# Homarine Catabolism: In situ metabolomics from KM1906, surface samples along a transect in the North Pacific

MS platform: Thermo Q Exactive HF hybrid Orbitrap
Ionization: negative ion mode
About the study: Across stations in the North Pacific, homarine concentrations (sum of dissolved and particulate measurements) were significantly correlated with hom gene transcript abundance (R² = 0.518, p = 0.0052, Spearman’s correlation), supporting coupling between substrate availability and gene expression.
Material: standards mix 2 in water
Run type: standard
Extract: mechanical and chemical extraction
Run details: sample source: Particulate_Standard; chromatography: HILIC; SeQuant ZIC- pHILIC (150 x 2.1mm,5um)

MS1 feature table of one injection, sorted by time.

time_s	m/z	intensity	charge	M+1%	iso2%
825	173.045	6.2e4	-	-	-
826	68.013	3.6e5	-	-	-
826	145.051	3.6e5	-	-	-
826	136.051	3.4e5	-	-	-
826	134.035	3.2e5	-	-	-
826	92.024	3.1e5	-	-	-
826	122.035	2.7e5	-	-	-
826	131.035	2.4e5	-	-	-
826	105.045	2.3e5	-	-	-
826	66.008	2.2e5	-	-	-
826	150.066	2.1e5	-	-	-
826	110.035	1.9e5	-	-	-
826	123.055	1.9e5	-	-	-
826	133.051	1.9e5	-	-	-
826	186.078	1.9e5	-	-	-
826	95.024	1.7e5	-	-	-
826	121.040	1.7e5	-	-	-
826	124.051	1.7e5	-	-	-
826	159.067	1.6e5	-	-	-
826	111.055	1.5e5	-	-	-
826	107.024	1.4e5	-	-	-
826	162.066	1.4e5	-	-	-
826	65.997	1.4e5	-	-	-
826	108.019	1.3e5	-	-	-
826	189.077	1.3e5	-	-	-
826	93.008	1.2e5	-	-	-
826	125.035	1.2e5	-	-	-
826	147.067	1.2e5	-	-	-
826	67.029	1.2e5	-	-	-
826	289.950	1.1e5	-	-	-
826	198.078	1.1e5	-	-	-
826	177.077	9.6e4	-	-	-
826	99.019	9.1e4	-	-	-
826	348.916	8.9e4	-	-	-
826	146.071	7.1e4	-	-	-
826	199.007	7.0e4	-	-	-
826	74.024	5.7e4	-	-	-
827	287.953	2.1e5	-	-	-
827	114.019	9.5e4	-	-	-
827	187.097	7.4e4	-	-	-
827	263.953	7.1e4	-	-	-
827	367.926	6.0e4	-	-	-
828	144.974	7.4e4	-	-	-
828	283.630	6.8e4	-	-	-
828	158.016	5.8e4	-	-	-
829	215.082	6.9e4	-	-	-
829	154.974	5.7e4	-	-	-
830	78.958	1.6e5	-	-	-
830	209.975	6.1e4	-	-	-
831	118.941	3.8e5	-	-	-
831	102.027	7.5e4	-	-	-
831	157.086	5.3e4	-	-	-
832	117.018	3.2e5	-	-	-
832	212.236	9.5e4	-	-	-
833	335.902	8.2e4	-	-	-
833	94.962	5.3e4	-	-	-
833	206.967	1.1e5	-	-	-
833	314.889	8.6e4	-	-	-
834	139.969	1.7e5	-	-	-
835	114.935	9.2e4	-	-	-
835	128.034	5.8e4	-	-	-
837	140.974	2.6e5	-	-	-
837	81.952	1.3e5	-	-	-
838	160.952	2.2e5	-	-	-
838	236.912	1.3e5	-	-	-
838	227.068	1.1e5	-	-	-
838	113.023	5.8e4	-	-	-
839	200.944	8.1e4	-	-	-
841	227.201	7.9e4	-	-	-
841	102.055	6.0e4	-	-	-
842	390.913	1.2e5	-	-	-
842	312.936	1.1e5	-	-	-
845	208.937	7.5e4	-	-	-
845	206.163	6.8e4	-	-	-
846	95.983	1.3e5	-	-	-
846	72.992	6.3e4	-	-	-
846	112.998	5.3e4	-	-	-
846	227.070	1.2e5	-	-	-
846	63.961	5.4e4	-	-	-
847	238.891	1.9e5	-	-	-
847	196.923	9.9e4	-	-	-
847	100.039	5.4e4	-	-	-
848	305.069	4.1e5	2	30	-
848	330.892	2.6e5	-	-	-
848	92.024	2.6e5	-	-	-
848	61.017	2.5e5	-	-	-
848	150.066	2.2e5	-	-	-
848	82.040	1.9e5	-	-	-
848	163.062	1.8e5	-	-	-
848	81.045	1.7e5	-	-	-
848	711.069	1.5e5	-	-	-
848	158.934	1.4e5	-	-	-
848	336.859	1.2e5	-	-	-
848	709.112	1.1e5	-	-	-
849	68.013	3.0e5	-	-	-
849	82.029	2.8e5	-	-	-
849	134.035	2.6e5	-	-	-
849	97.958	2.0e5	-	-	-
849	270.939	1.3e5	-	-	-
849	108.019	1.3e5	-	-	-
